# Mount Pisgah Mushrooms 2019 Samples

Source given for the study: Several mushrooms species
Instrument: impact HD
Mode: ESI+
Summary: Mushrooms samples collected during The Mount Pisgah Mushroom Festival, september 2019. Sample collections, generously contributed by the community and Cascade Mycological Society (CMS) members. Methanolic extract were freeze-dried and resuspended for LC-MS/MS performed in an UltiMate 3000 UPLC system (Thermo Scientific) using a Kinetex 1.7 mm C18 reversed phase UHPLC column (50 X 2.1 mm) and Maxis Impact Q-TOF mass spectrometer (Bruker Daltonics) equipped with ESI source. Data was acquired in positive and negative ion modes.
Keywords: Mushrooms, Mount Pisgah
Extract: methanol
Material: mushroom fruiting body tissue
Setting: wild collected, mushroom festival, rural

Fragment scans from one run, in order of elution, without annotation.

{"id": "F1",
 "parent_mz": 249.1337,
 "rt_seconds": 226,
 "mass_to_charge": [137.0361, 81.0396, 109.0383, 245.0494, 247.0643, 138.0397, 231.0340, 105.0421, 219.0670, 123.0655, 119.0603, 133.0770, 143.0538, 191.0700, 107.0592, 79.0237, 232.0378, 151.0524, 204.0413, 190.0689, 156.0596, 203.0346, 247.2311, 157.0799, 91.0260, 95.0571, 125.0348, 93.0411, 161.0730, 230.0277, 184.0933, 109.0750, 103.0272, 129.0438, 117.0451, 111.0538],
 "int": [1000, 253, 199, 135, 120, 93, 93, 82, 80, 75, 72, 66, 60, 60, 59, 59, 58, 57, 53, 53, 50, 49, 48, 45, 44, 43, 42, 42, 42, 42, 39, 36, 36, 36, 36, 33]}

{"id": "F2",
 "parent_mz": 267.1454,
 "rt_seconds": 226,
 "mass_to_charge": [137.0358, 105.0433, 109.0384, 81.0392, 138.0399, 160.0902, 107.0589, 119.0608, 151.0539, 135.0547, 147.0952, 136.0386, 147.0582, 185.1143, 125.0356, 249.1362, 133.0781, 111.0198, 173.1109, 203.1257, 197.0885, 161.0753, 165.0720, 79.0245, 175.1295, 143.0610, 199.1030, 145.0738, 109.0742, 123.0535, 213.1183, 159.0954, 237.0864, 103.0260, 117.0416, 157.0799],
 "int": [1000, 175, 140, 85, 78, 64, 54, 53, 51, 50, 47, 46, 46, 44, 43, 34, 34, 30, 30, 30, 30, 29, 28, 28, 27, 24, 24, 23, 22, 22, 22, 22, 21, 20, 20, 20]}

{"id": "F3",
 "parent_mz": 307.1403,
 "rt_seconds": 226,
 "mass_to_charge": [193.1515, 307.1413, 305.2565, 104.0214, 105.0423, 180.1528, 162.0369, 81.0398, 265.1058, 144.0598, 238.1201, 146.0382, 157.0828, 194.1531, 130.0271, 291.2300, 293.1362, 304.2541, 157.0667, 133.0733, 219.1712, 260.0922, 278.1148, 143.0618, 148.0381, 229.0905, 236.0623, 109.0738, 164.0884, 196.0460, 261.0905, 136.0866, 149.0802, 173.1096, 305.2007, 177.0325],
 "int": [1000, 724, 529, 340, 218, 201, 200, 194, 193, 177, 171, 167, 159, 155, 153, 153, 151, 151, 147, 141, 132, 128, 128, 127, 127, 127, 127, 125, 125, 123, 118, 116, 116, 116, 115, 114]}

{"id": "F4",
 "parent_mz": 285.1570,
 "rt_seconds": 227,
 "mass_to_charge": [137.0362, 107.0594, 133.0780, 175.1287, 138.0382, 105.0418, 143.0632, 119.0587, 184.0898, 161.0392, 111.0153, 169.0715, 157.0802, 203.1227, 135.0934, 135.0581, 147.0952, 170.0754, 145.0800, 155.0642, 79.0226, 137.0717, 81.0389, 109.0366, 228.0895, 91.0278, 147.0567, 123.0571, 214.0649, 168.0577, 185.1147, 131.0632, 167.0549, 123.0905, 207.0969, 249.1341],
 "int": [1000, 121, 114, 102, 90, 85, 83, 80, 78, 74, 71, 69, 67, 66, 65, 63, 59, 56, 55, 54, 51, 50, 49, 49, 48, 46, 46, 45, 44, 43, 42, 42, 39, 37, 37, 36]}

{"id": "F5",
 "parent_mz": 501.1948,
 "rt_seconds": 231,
 "mass_to_charge": [457.2031, 180.0934, 440.1765, 398.1612, 154.1116, 114.0767, 501.1945, 112.0860, 458.2068, 442.1797, 138.0677, 370.1646, 441.1791, 112.0604, 206.0757, 328.1069, 261.0614, 233.0650, 399.1601, 70.0334, 422.1644, 97.0474, 425.1549, 412.1785, 439.1923, 414.1972, 113.0689, 197.1207, 181.0944, 415.1874, 371.1657, 383.1317, 155.1076, 139.0640, 344.1027, 380.1444],
 "int": [1000, 850, 553, 504, 501, 421, 356, 281, 265, 260, 238, 201, 183, 163, 154, 150, 141, 136, 135, 134, 107, 106, 100, 99, 99, 98, 97, 95, 91, 88, 84, 81, 77, 75, 72, 72]}

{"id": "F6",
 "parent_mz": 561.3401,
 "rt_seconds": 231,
 "mass_to_charge": [201.1459, 202.1493, 195.0833, 145.0790, 219.1577, 109.0750, 121.0756, 159.0948, 465.2944, 119.0602, 561.3466, 447.2817, 173.1112, 199.1301, 107.0585, 133.0773, 503.2554, 209.1169, 559.3234, 147.0940, 225.1121, 135.0931, 217.1407, 251.1256, 161.1112, 169.0659, 279.1284, 135.0559, 105.0430, 127.0867, 177.0736, 543.3304, 295.1556, 441.2565, 483.3058, 211.0972],
 "int": [1000, 149, 95, 52, 49, 49, 45, 44, 35, 32, 31, 30, 28, 27, 26, 22, 22, 21, 21, 21, 20, 19, 19, 19, 18, 18, 18, 17, 17, 17, 16, 16, 16, 16, 15, 15]}

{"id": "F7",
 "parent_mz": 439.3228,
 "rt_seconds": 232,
 "mass_to_charge": [70.0335, 112.0607, 439.3219, 314.0916, 188.1096, 437.2077, 71.0362, 328.2373, 170.0978, 105.0420, 166.0284, 240.1448, 113.0639, 421.2639, 299.1947, 276.1869, 421.3107, 107.0594, 283.1560, 185.0234, 189.1119, 310.2296, 131.0249, 282.1665, 171.1006, 121.0763, 380.2709, 237.1487, 267.1593, 315.0952, 284.1624, 109.0739, 375.2048, 91.0258, 275.1479, 184.0554],
 "int": [1000, 891, 297, 221, 168, 134, 83, 67, 65, 57, 53, 51, 50, 50, 49, 45, 45, 43, 43, 41, 38, 37, 37, 36, 36, 35, 35, 35, 35, 35, 33, 32, 31, 30, 30, 30]}

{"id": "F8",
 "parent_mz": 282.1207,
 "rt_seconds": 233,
 "mass_to_charge": [250.0925, 218.0647, 134.0719, 190.0674, 222.0968, 162.0702, 180.0822, 150.0687, 194.0981, 136.0515, 148.0527, 251.0956, 219.0674, 168.0807, 167.0135, 105.0426, 154.0651, 164.0492, 166.0298, 120.0543, 135.0766, 192.0842, 282.1178, 224.0904, 128.0460, 216.0492, 95.0214, 172.0566, 178.0662, 191.0710, 122.0365, 139.0165, 220.0795, 91.0259, 151.0712, 223.0970],
 "int": [1000, 483, 251, 222, 212, 190, 168, 167, 158, 148, 140, 81, 75, 74, 70, 60, 59, 46, 45, 42, 42, 41, 37, 37, 35, 31, 27, 27, 27, 26, 25, 25, 24, 24, 23, 22]}

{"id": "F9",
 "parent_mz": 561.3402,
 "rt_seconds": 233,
 "mass_to_charge": [201.1455, 199.1300, 561.3329, 217.1422, 559.3187, 219.1577, 196.1530, 311.2113, 159.0951, 358.2098, 145.0792, 273.1360, 401.1845, 70.0332, 202.1476, 107.0588, 277.1651, 235.1545, 543.3290, 173.1102, 105.0406, 558.3773, 363.2112, 157.0799, 308.1359, 558.3477, 185.0256, 112.0593, 200.1326, 559.2324, 558.2217, 110.0446, 145.0269, 309.1422, 133.0754, 109.0747],
 "int": [1000, 293, 260, 202, 176, 165, 161, 148, 133, 107, 105, 96, 95, 89, 88, 85, 85, 84, 84, 82, 80, 79, 75, 72, 72, 71, 69, 68, 68, 66, 65, 64, 64, 63, 61, 61]}

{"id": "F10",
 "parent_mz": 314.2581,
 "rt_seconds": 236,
 "mass_to_charge": [142.1359, 297.1725, 195.0981, 269.1758, 251.1645, 211.1306, 155.0633, 131.0612, 157.0791, 282.1503, 183.0977, 209.1147, 145.0783, 169.0810, 236.1394, 298.1775, 270.1794, 237.1481, 143.1405, 252.1682, 280.1040, 171.0954, 181.0808, 129.0442, 175.0909, 196.1011, 189.1096, 141.0466, 246.1116, 105.0424, 107.0585, 197.1122, 185.1124, 312.1686, 170.0839, 239.1267],
 "int": [1000, 245, 231, 210, 197, 160, 131, 125, 108, 102, 98, 90, 81, 79, 70, 63, 61, 61, 57, 55, 51, 51, 51, 49, 47, 46, 45, 43, 40, 39, 39, 39, 37, 34, 34, 33]}

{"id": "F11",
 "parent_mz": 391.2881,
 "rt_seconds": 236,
 "mass_to_charge": [373.2776, 374.2818, 263.1606, 149.0838, 151.0533, 391.2910, 389.2319, 301.1804, 389.2684, 137.0371, 91.0248, 145.0788, 245.0940, 103.0264, 236.0730, 375.2664, 260.1028, 231.0980, 304.1221, 121.0394, 266.0858, 345.1917, 371.2614, 171.0948, 169.0793, 358.1996, 289.1811, 330.1786, 150.0821, 181.0816, 343.1442, 255.0712, 138.0374, 206.0621, 237.1451, 232.0681],
 "int": [1000, 228, 157, 136, 107, 85, 74, 58, 43, 43, 41, 38, 38, 37, 36, 36, 32, 31, 31, 30, 30, 29, 29, 28, 27, 25, 24, 24, 24, 24, 24, 24, 23, 23, 23, 23]}

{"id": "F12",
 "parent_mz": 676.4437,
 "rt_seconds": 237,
 "mass_to_charge": [676.4429, 368.1552, 658.4332, 352.1521, 355.1799, 674.6106, 297.1750, 321.2321, 331.1798, 315.1827, 659.4384, 674.4186, 351.2022, 674.3627, 673.3513, 345.1590, 323.1241, 226.0695, 349.1865, 353.1598, 313.1701, 345.1954, 175.0964, 144.0785, 112.0574, 673.4229, 342.1201, 527.3318, 347.1263, 346.1295, 329.2824, 673.2856, 341.1698, 377.2285, 185.0766, 317.2134],
 "int": [1000, 168, 130, 111, 109, 99, 93, 93, 87, 79, 74, 68, 62, 62, 61, 54, 53, 49, 46, 44, 44, 44, 42, 40, 40, 39, 38, 38, 37, 37, 36, 36, 35, 35, 35, 33]}

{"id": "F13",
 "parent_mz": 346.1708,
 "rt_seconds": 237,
 "mass_to_charge": [232.0963, 346.1708, 203.0887, 331.1806, 233.0993, 314.0913, 215.0900, 313.1680, 171.0600, 332.1837, 159.0585, 145.0408, 267.1621, 285.1728, 227.1257, 204.0916, 229.1061, 103.0268, 234.1045, 234.1322, 157.0434, 131.0236, 105.0415, 166.0295, 161.0748],
 "int": [1000, 896, 296, 236, 184, 35, 34, 32, 31, 30, 22, 22, 20, 19, 19, 18, 16, 14, 13, 12, 12, 11, 11, 11, 10]}

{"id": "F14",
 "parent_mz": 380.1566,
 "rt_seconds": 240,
 "mass_to_charge": [380.1567, 232.0963, 103.0267, 107.0225, 233.0995, 131.0247, 105.0415, 79.0236, 104.0298, 244.0873, 149.0380, 378.1470, 132.0282, 121.0397, 107.0563, 290.2005, 231.0767, 95.0574, 159.0958, 245.1011, 108.0253, 243.0894, 289.1031, 362.1679, 91.0256, 321.0296, 209.0988, 201.1473, 111.0548, 105.0159, 378.2917, 361.2749, 123.0555, 127.0144, 234.1083, 145.0786],
 "int": [1000, 911, 236, 188, 167, 142, 40, 37, 35, 26, 23, 23, 22, 20, 19, 19, 18, 17, 17, 16, 16, 15, 14, 14, 14, 14, 14, 13, 13, 12, 12, 12, 11, 11, 11, 10]}

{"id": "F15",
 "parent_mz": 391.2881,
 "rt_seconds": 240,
 "mass_to_charge": [391.2885, 166.0897, 279.1573, 179.0990, 221.1479, 193.1152, 167.0918, 373.2768, 261.1464, 280.1618, 165.0813, 233.1503, 207.1292, 389.1862, 180.1064, 389.2208, 374.2785, 375.2545, 194.1166, 251.1598, 222.1489, 344.2512, 262.1520, 149.0828, 177.1163, 137.0359, 375.2917, 208.1374, 70.0329, 332.1531, 304.1236, 144.0606, 121.0762, 133.0761, 131.0636, 347.2629],
 "int": [1000, 271, 108, 69, 57, 53, 49, 49, 47, 35, 27, 24, 20, 19, 18, 17, 16, 15, 14, 14, 13, 12, 11, 11, 11, 10, 10, 9, 9, 9, 9, 8, 8, 8, 7, 7]}

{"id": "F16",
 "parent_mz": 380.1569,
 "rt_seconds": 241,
 "mass_to_charge": [232.0956, 380.1580, 290.1997, 107.0215, 244.0816, 378.2906, 103.0263, 361.2735, 378.1466, 105.0425, 272.1873, 233.0993, 378.2248, 111.0524, 79.0237, 107.0581, 362.2769, 304.2116, 131.0233, 378.1912, 291.1994, 123.0530, 211.1298, 187.0915, 231.0722, 89.0139, 169.0809, 106.0448, 321.0302, 377.2759, 133.0776, 219.1561, 93.0400, 99.0156, 91.0252, 84.0489],
 "int": [1000, 889, 447, 362, 353, 350, 278, 271, 247, 245, 201, 192, 153, 136, 135, 132, 125, 122, 112, 112, 110, 109, 108, 93, 92, 91, 87, 86, 86, 85, 80, 80, 78, 78, 74, 73]}

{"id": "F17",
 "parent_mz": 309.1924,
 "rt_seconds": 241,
 "mass_to_charge": [280.1052, 166.0278, 196.0416, 180.0457, 187.1006, 108.0174, 220.0807, 281.1069, 227.1390, 95.0557, 262.1083, 212.1104, 93.0407, 108.9789, 120.0214, 182.0361, 136.9760, 131.0614, 138.0298, 109.0742, 192.0810, 152.0471, 164.0856, 164.0155, 149.0727, 91.0238, 121.0762, 240.1313, 121.0061, 239.1420, 252.1074, 95.0215, 133.0764, 117.0408, 126.0091, 107.0596],
 "int": [1000, 593, 210, 128, 106, 96, 85, 82, 79, 70, 70, 62, 55, 47, 46, 44, 43, 40, 39, 38, 38, 35, 35, 34, 34, 33, 33, 33, 32, 31, 31, 30, 30, 29, 29, 29]}

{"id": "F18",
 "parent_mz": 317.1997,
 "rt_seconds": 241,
 "mass_to_charge": [187.1032, 212.1129, 182.0377, 227.1315, 171.0607, 213.1180, 269.1787, 126.0069, 108.9778, 187.0562, 149.0727, 241.1535, 267.1718, 255.1724, 164.0255, 188.1092, 197.0886, 165.0092, 107.0462, 214.1284, 225.1204, 136.9760, 199.1018, 228.1392, 226.1273, 175.0967, 96.9764, 286.0958, 253.1547, 197.1160, 239.1368, 159.0584, 283.2026, 297.2192, 158.1316, 145.0403],
 "int": [1000, 681, 572, 551, 547, 504, 497, 413, 412, 412, 297, 279, 263, 234, 215, 213, 203, 194, 191, 189, 185, 183, 179, 170, 169, 169, 165, 162, 157, 155, 150, 148, 122, 117, 116, 116]}

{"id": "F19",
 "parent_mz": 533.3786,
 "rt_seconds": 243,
 "mass_to_charge": [533.3787, 236.1341, 347.2470, 512.3602, 531.3605, 494.3432, 237.1371, 530.3591, 514.3721, 184.0553, 513.3551, 348.2496, 390.2413, 430.2768, 531.2913, 109.0757, 495.3432, 319.2163, 515.3679, 104.0789, 517.3368, 135.0928, 531.2479, 209.1021, 144.0749, 173.1133, 111.0537, 171.0941, 197.1161, 516.3256, 496.3525, 107.0579, 133.0779, 161.0738, 320.2191, 251.1514],
 "int": [1000, 397, 168, 103, 93, 83, 82, 73, 59, 57, 51, 46, 44, 43, 39, 38, 35, 34, 30, 29, 28, 27, 23, 22, 22, 21, 21, 20, 19, 18, 18, 17, 16, 16, 16, 15]}

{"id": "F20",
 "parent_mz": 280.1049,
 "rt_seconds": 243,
 "mass_to_charge": [166.0287, 280.1050, 232.0817, 108.0176, 196.0422, 133.9999, 138.0305, 150.0299, 164.0130, 278.1749, 105.0419, 233.0826, 120.0203, 248.1119, 145.0658, 136.0152, 136.9982, 164.0506, 167.0323, 172.0565, 220.1147, 151.0378, 178.0299, 189.0580, 168.0448, 169.0288, 109.0005, 192.0815, 261.1239, 159.0922, 190.0651, 233.1125, 139.0383, 220.0848, 121.0751, 106.0020],
 "int": [1000, 797, 330, 314, 120, 101, 93, 61, 54, 52, 50, 49, 48, 45, 44, 44, 43, 42, 41, 40, 39, 37, 36, 35, 32, 31, 30, 28, 27, 27, 25, 24, 24, 23, 23, 23]}

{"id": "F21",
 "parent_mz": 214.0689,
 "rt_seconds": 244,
 "mass_to_charge": [214.0689, 154.0431, 172.0554, 155.0486, 170.0758, 128.0372, 184.0565, 156.0565, 171.0463, 129.0441, 127.0300, 173.0589, 145.0417, 143.0502, 182.0403, 168.0594, 103.0259, 153.0362, 200.0513, 169.0660, 187.0429, 92.0205, 185.0612, 115.0281, 170.0390],
 "int": [1000, 281, 162, 116, 59, 55, 37, 31, 28, 19, 18, 17, 13, 13, 10, 10, 9, 8, 8, 8, 7, 7, 6, 6, 5]}

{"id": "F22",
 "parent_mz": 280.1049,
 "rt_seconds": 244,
 "mass_to_charge": [232.0815, 166.0281, 108.0166, 144.0583, 280.1044, 145.0645, 190.0681, 233.0838, 105.0425, 189.0569, 205.0807, 188.0502, 204.0866, 201.0269, 152.0478, 117.0416, 219.0419, 160.0553, 91.0246, 107.0577, 220.0782, 178.0678, 146.0695, 201.1464, 115.0271, 278.1720, 172.0533, 95.0570, 163.0415, 109.0350, 147.0919, 196.0396, 173.0682, 93.0400, 109.0750, 107.0230],
 "int": [1000, 284, 151, 144, 139, 117, 116, 114, 96, 86, 85, 81, 80, 80, 76, 72, 69, 63, 61, 59, 59, 58, 58, 58, 57, 57, 52, 50, 50, 48, 44, 44, 44, 42, 41, 40]}

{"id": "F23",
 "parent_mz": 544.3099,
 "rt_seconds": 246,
 "mass_to_charge": [203.1613, 204.1651, 145.0266, 107.0588, 109.0745, 163.0389, 147.0940, 127.0141, 95.0568, 121.0755, 103.0117, 161.1114, 133.0771, 487.2641, 201.1457, 175.1283, 119.0600, 105.0430, 185.0224, 365.2215, 123.0917, 387.2067, 93.0413, 148.0988, 458.3328, 135.0930, 205.1688],
 "int": [1000, 189, 105, 94, 80, 77, 76, 72, 64, 57, 54, 50, 49, 40, 27, 22, 21, 20, 17, 16, 15, 14, 12, 12, 11, 11, 11]}

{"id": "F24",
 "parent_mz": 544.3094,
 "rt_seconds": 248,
 "mass_to_charge": [203.1615, 145.0264, 204.1644, 103.0115, 109.0745, 127.0137, 163.0381, 107.0590, 95.0573, 161.1121, 147.0935, 121.0766, 185.0227, 105.0424, 201.1443, 133.0775, 387.2074, 85.0004, 93.0415, 123.0918, 110.0776, 277.2049, 175.1292, 236.1350, 542.3264, 119.0592, 487.2621, 458.2689, 148.0974, 127.0881, 159.0939, 458.3326, 541.3270, 108.0615, 512.3622, 97.0730],
 "int": [1000, 171, 156, 141, 128, 120, 111, 95, 91, 81, 53, 48, 45, 42, 38, 36, 36, 33, 33, 32, 29, 29, 29, 28, 27, 25, 24, 23, 21, 21, 20, 20, 20, 18, 18, 17]}

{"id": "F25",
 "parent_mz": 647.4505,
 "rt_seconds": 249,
 "mass_to_charge": [335.2097, 336.2133, 317.1982, 318.2008, 337.2162, 299.1874, 321.2312, 363.2409],
 "int": [1000, 225, 179, 33, 30, 20, 12, 10]}

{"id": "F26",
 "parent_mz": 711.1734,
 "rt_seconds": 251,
 "mass_to_charge": [367.2371, 213.0231, 363.2417, 368.2404, 363.2043, 373.1897, 337.1403, 364.2418, 335.2082, 425.1170, 240.0858, 622.0274, 371.1718, 427.2942, 364.2109, 315.1600, 383.2311, 365.2169, 709.4412, 362.1496, 369.2446, 115.0121, 351.2066, 214.0248, 708.4100, 401.1874, 599.5049, 365.1011, 87.0148, 147.0558, 403.1964, 375.1990, 708.4560, 353.2141, 338.1380, 371.1367],
 "int": [1000, 723, 540, 300, 242, 203, 163, 157, 154, 149, 148, 133, 133, 133, 130, 125, 124, 117, 117, 115, 99, 91, 86, 76, 74, 67, 62, 59, 56, 55, 55, 52, 52, 50, 49, 47]}

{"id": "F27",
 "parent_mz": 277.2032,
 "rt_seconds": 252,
 "mass_to_charge": [275.2643, 257.2522, 274.2610, 107.0609, 106.0599, 88.0460, 105.0424, 119.0598, 91.0258, 93.0418, 277.2033, 121.0753, 95.0568, 79.0240, 133.0773, 147.0940, 159.0954, 135.0927, 256.2498, 231.2349, 102.0637, 171.0961, 151.0902, 81.0402, 145.0785, 89.0483, 109.0731, 149.0734, 163.0897, 161.1100, 205.1505, 117.0451, 257.0851, 131.0596, 149.1081, 161.0753],
 "int": [1000, 235, 155, 81, 69, 68, 65, 65, 58, 55, 48, 48, 45, 39, 38, 35, 34, 33, 32, 30, 30, 29, 28, 27, 26, 25, 23, 23, 23, 21, 20, 18, 18, 16, 16, 16]}

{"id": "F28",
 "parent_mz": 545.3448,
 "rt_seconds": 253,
 "mass_to_charge": [201.1454, 219.1573, 109.0750, 185.0223, 203.1611, 107.0582, 145.0276, 198.0579, 127.0142, 163.0396, 385.1917, 127.0862, 543.3252, 145.0782, 133.0770, 147.0931, 363.2090, 105.0428, 121.0760, 159.0961, 220.1613, 95.0566, 161.1109, 449.3036, 119.0594, 467.3119, 173.1108, 171.0950, 131.0611, 135.0927, 185.1103, 281.1428, 202.1491, 175.0925, 211.0949, 103.0116],
 "int": [1000, 942, 839, 638, 539, 443, 380, 351, 311, 307, 306, 294, 292, 290, 287, 269, 267, 242, 233, 231, 227, 225, 221, 211, 207, 205, 204, 203, 201, 194, 193, 187, 185, 184, 175, 175]}

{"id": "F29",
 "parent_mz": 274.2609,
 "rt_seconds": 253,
 "mass_to_charge": [274.2610, 256.2500, 88.0462, 106.0591, 70.0337, 102.0636, 230.2320, 257.2528, 212.2206, 232.0814, 272.1304, 105.0422, 256.0831, 107.0597, 93.0410, 91.0258, 161.0366, 231.0365, 89.0501, 81.0408, 133.0760, 109.0725, 145.0797, 121.0758, 119.0628, 79.0241, 123.0545, 149.1081, 218.1012, 84.0144, 231.2329, 147.0918, 173.1144, 97.0352],
 "int": [1000, 191, 133, 105, 48, 47, 33, 25, 21, 18, 17, 16, 13, 11, 11, 10, 10, 8, 8, 8, 8, 7, 7, 7, 7, 6, 6, 6, 6, 6, 6, 6, 6, 5]}

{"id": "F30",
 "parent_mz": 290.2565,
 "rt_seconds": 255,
 "mass_to_charge": [242.2325, 290.2568, 88.0464, 243.2359, 118.0600, 272.2442, 122.0559, 212.0526, 74.0288, 244.2358, 89.0497, 256.0096, 210.2054, 228.0124, 228.2163],
 "int": [1000, 383, 165, 133, 88, 39, 34, 31, 23, 12, 12, 12, 11, 11, 11]}

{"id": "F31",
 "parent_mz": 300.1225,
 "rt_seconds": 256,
 "mass_to_charge": [268.0945, 137.0360, 286.1059, 269.0977, 300.1225, 149.0977, 240.0977, 249.1337, 227.0649, 138.0395, 147.0940, 133.0771, 203.1242, 185.1137, 270.1024, 109.0367, 107.0587, 287.1098, 175.1269, 199.0676, 81.0396, 199.1295, 255.1960, 145.0784, 181.0905, 123.0919, 147.0576, 111.0176, 125.0355, 213.1109, 157.0782, 171.0963, 212.0663, 159.0932, 151.0517, 241.1041],
 "int": [1000, 323, 171, 149, 85, 67, 44, 39, 37, 26, 25, 22, 22, 22, 21, 19, 18, 18, 17, 16, 16, 15, 15, 15, 15, 14, 14, 14, 14, 14, 14, 14, 13, 13, 13, 12]}

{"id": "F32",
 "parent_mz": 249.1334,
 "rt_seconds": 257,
 "mass_to_charge": [137.0358, 109.0382, 81.0399, 138.0394, 79.0236, 151.0526, 111.0176, 107.0583, 119.0601, 125.0354, 135.0573, 133.0771, 143.0620, 171.0338, 147.0588, 161.0750, 105.0420, 117.0439, 95.0566, 91.0251, 185.1118, 129.0452, 157.0789, 131.0624, 93.0411, 109.0747, 144.0703, 147.0944, 145.0771, 82.0446, 137.0732, 105.0182, 175.0901, 146.0781, 149.0744, 139.0455],
 "int": [1000, 194, 180, 73, 69, 52, 48, 44, 40, 39, 39, 39, 39, 37, 37, 37, 32, 30, 29, 28, 28, 26, 26, 25, 25, 20, 19, 19, 19, 19, 18, 18, 16, 14, 14, 14]}

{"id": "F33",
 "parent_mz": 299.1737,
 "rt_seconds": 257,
 "mass_to_charge": [137.0359, 259.0938, 227.0654, 249.1340, 138.0394, 109.0379, 269.0781, 268.0928, 251.0670, 111.0180, 125.0347, 203.1248, 196.0567, 107.0588, 213.1081, 185.1124, 161.0738, 151.0536, 81.0396, 283.0952, 265.0833, 175.1281, 159.0947, 135.0567, 168.0600, 145.0781, 157.0794, 231.1234, 119.0604, 105.0423, 147.0570, 228.0684, 95.0568, 149.0762, 260.0969, 147.0938],
 "int": [1000, 332, 325, 74, 71, 65, 62, 61, 59, 55, 55, 50, 46, 46, 45, 44, 40, 40, 39, 38, 36, 34, 33, 32, 32, 31, 29, 28, 27, 26, 25, 22, 21, 20, 20, 19]}

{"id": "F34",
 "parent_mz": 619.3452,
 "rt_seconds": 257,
 "mass_to_charge": [321.1568, 540.0039, 322.1606, 477.9851, 558.0139, 393.9638, 475.9900, 455.9843, 413.9710, 415.9659, 369.1949, 541.0138, 331.9448, 323.1655, 289.9301, 351.9493, 277.2035, 490.3478, 617.3651, 329.9524, 373.9589, 457.9800, 333.9423, 353.9503, 395.9556, 391.9685, 291.9255, 290.9156, 559.0154, 317.2014, 493.9978, 125.9690, 119.0613, 318.2014, 247.9147, 269.9253],
 "int": [1000, 372, 194, 131, 99, 82, 69, 62, 59, 54, 47, 33, 29, 28, 28, 27, 26, 25, 19, 17, 17, 17, 16, 16, 14, 14, 14, 13, 13, 13, 12, 12, 12, 11, 11, 11]}

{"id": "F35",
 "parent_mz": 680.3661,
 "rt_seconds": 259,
 "mass_to_charge": [321.2319, 179.1228, 322.2363, 180.1260, 162.0555, 369.1940, 622.0304, 351.2055, 323.2443, 132.0776, 367.2370, 335.2119, 337.2244, 365.0986, 265.1660, 321.1615, 333.1947, 677.4045, 677.4323, 678.4297, 377.2232, 331.1754, 367.1787, 303.2166, 357.1951, 184.0554, 678.3491, 355.1764, 368.2413, 315.1833, 349.1873, 677.3292, 593.3371, 259.1562, 373.1849, 133.0791],
 "int": [1000, 617, 282, 103, 74, 70, 57, 55, 51, 50, 43, 37, 36, 34, 29, 29, 28, 28, 28, 26, 25, 20, 20, 20, 19, 18, 18, 17, 16, 16, 16, 15, 15, 14, 14, 14]}

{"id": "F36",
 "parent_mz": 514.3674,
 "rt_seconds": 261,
 "mass_to_charge": [265.1661, 321.2318, 496.3602, 236.1337, 497.3630, 478.3505, 322.2363, 266.1704, 237.1373, 123.0556, 179.1240, 512.3549, 479.3503, 498.3659, 144.0788, 303.2202, 184.0542, 289.1293, 134.0717, 512.2979, 162.0920, 149.1108, 193.0328, 147.0947, 119.0589, 251.1481],
 "int": [1000, 916, 758, 667, 269, 138, 98, 94, 92, 67, 55, 51, 46, 40, 30, 26, 26, 15, 14, 13, 13, 12, 12, 11, 11, 10]}

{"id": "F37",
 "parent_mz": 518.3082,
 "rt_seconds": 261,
 "mass_to_charge": [265.1660, 321.2318, 322.2355, 266.1696, 123.0551, 179.1233, 323.2386, 303.2200, 267.1724, 497.3621, 247.1554],
 "int": [1000, 788, 213, 201, 77, 46, 25, 24, 21, 12, 12]}

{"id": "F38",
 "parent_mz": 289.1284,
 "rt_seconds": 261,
 "mass_to_charge": [272.1299, 273.1329, 289.1292, 262.1455, 170.0749, 242.2328, 105.0425, 115.0288, 91.0257, 199.0826, 244.0946, 109.0754, 172.0895, 159.0948, 272.1880, 147.0934, 107.0587, 131.0634, 185.1148, 184.0916, 133.0772, 203.0661, 193.0830, 117.0428, 287.1873, 274.1396, 107.0238, 93.0405, 221.0800, 178.0594, 263.1484, 287.1244, 70.0324, 173.1123, 145.0792, 200.0843],
 "int": [1000, 216, 201, 107, 87, 82, 74, 68, 58, 49, 47, 47, 44, 42, 42, 41, 39, 39, 38, 37, 37, 36, 35, 32, 31, 29, 29, 29, 28, 28, 27, 27, 26, 25, 25, 24]}

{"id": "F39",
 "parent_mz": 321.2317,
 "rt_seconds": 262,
 "mass_to_charge": [123.0550, 265.1659, 179.1226, 321.2315, 266.1691, 109.0384, 261.1676, 137.0722, 124.0588, 247.1548, 95.0564, 149.0736, 135.0571, 107.0578, 109.0741, 121.0758, 119.0595, 145.0786, 111.0542, 81.0394, 159.0955, 147.0939, 133.0774, 303.2195, 177.1064, 161.1122, 135.0951, 105.0429, 131.0621, 205.1425, 123.0911, 83.0550, 187.1289, 122.0467, 146.0819, 279.1823],
 "int": [1000, 788, 227, 158, 93, 91, 90, 76, 71, 59, 53, 46, 42, 39, 37, 35, 35, 31, 28, 25, 24, 22, 20, 20, 20, 20, 19, 18, 18, 17, 16, 16, 15, 15, 14, 14]}

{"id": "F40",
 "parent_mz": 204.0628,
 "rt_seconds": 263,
 "mass_to_charge": [204.0625, 176.0417, 151.0318, 177.0450, 169.0442, 179.0408, 202.0467, 126.0085, 178.0454, 201.0386, 152.0379, 175.0341, 150.0249, 193.0463, 155.0372, 99.9907, 144.0208, 170.0462, 180.0442, 127.0287, 158.0960, 74.9921, 98.9952, 163.0322],
 "int": [1000, 969, 249, 167, 166, 138, 137, 57, 48, 46, 40, 34, 29, 26, 22, 18, 18, 18, 16, 15, 15, 14, 11, 10]}
